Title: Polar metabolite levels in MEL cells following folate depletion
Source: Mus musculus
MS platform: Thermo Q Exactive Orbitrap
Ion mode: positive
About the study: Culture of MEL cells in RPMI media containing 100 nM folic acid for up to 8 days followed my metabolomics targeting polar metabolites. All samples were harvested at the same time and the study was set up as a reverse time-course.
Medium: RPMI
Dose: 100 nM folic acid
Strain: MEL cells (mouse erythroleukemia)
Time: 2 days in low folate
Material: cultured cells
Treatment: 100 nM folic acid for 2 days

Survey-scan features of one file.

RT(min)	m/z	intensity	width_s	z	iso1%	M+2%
1.81	316.284	2.4e5	4	-	-	-
1.81	427.345	1.9e5	6	-	-	-
1.81	312.252	1.9e5	10	-	-	-
1.81	340.293	1.8e5	4	-	-	-
1.81	322.185	1.6e5	6	-	-	-
1.81	372.065	4.0e5	10	-	-	-
1.81	528.272	2.6e5	16	1	21	-
1.81	532.303	1.8e5	11	1	20	-
1.83	550.386	8.5e5	20	-	-	-
1.83	581.307	8.2e5	14	1	40	-
1.83	570.355	7.9e5	17	-	-	-
1.83	585.270	7.5e5	13	-	-	-
1.83	352.305	6.9e5	14	-	-	-
1.83	356.242	6.7e5	7	-	-	-
1.83	343.187	6.4e5	10	-	-	-
1.83	382.316	5.1e5	11	1	11	11
1.83	511.394	5.0e5	19	-	-	-
1.83	464.430	4.8e5	20	-	-	-
1.83	391.229	4.5e5	8	-	-	-
1.83	366.321	4.3e5	11	-	-	-
1.83	402.224	3.7e5	5	-	-	-
1.83	357.166	3.6e5	6	-	-	-
1.83	422.383	3.5e5	19	1	13	-
1.83	353.305	3.5e5	14	-	-	-
1.83	502.291	3.3e5	14	-	-	-
1.83	311.185	3.3e5	9	-	-	-
1.83	363.310	3.2e5	17	-	-	-
1.83	481.311	3.1e5	16	-	-	-
1.83	378.357	3.1e5	13	-	-	-
1.83	524.298	3.0e5	14	-	-	-
1.83	460.268	2.7e5	14	1	15	-
1.83	488.358	2.6e5	16	-	-	-
1.83	524.334	2.6e5	9	-	-	-
1.83	330.263	2.4e5	20	-	-	-
1.83	621.300	2.3e5	6	-	-	-
1.83	399.393	2.2e5	6	-	-	-
1.83	490.374	2.1e5	10	-	-	-
1.83	396.295	2.1e5	4	-	-	-
1.83	480.271	2.0e5	9	-	-	-
1.83	324.273	1.9e5	9	-	-	-
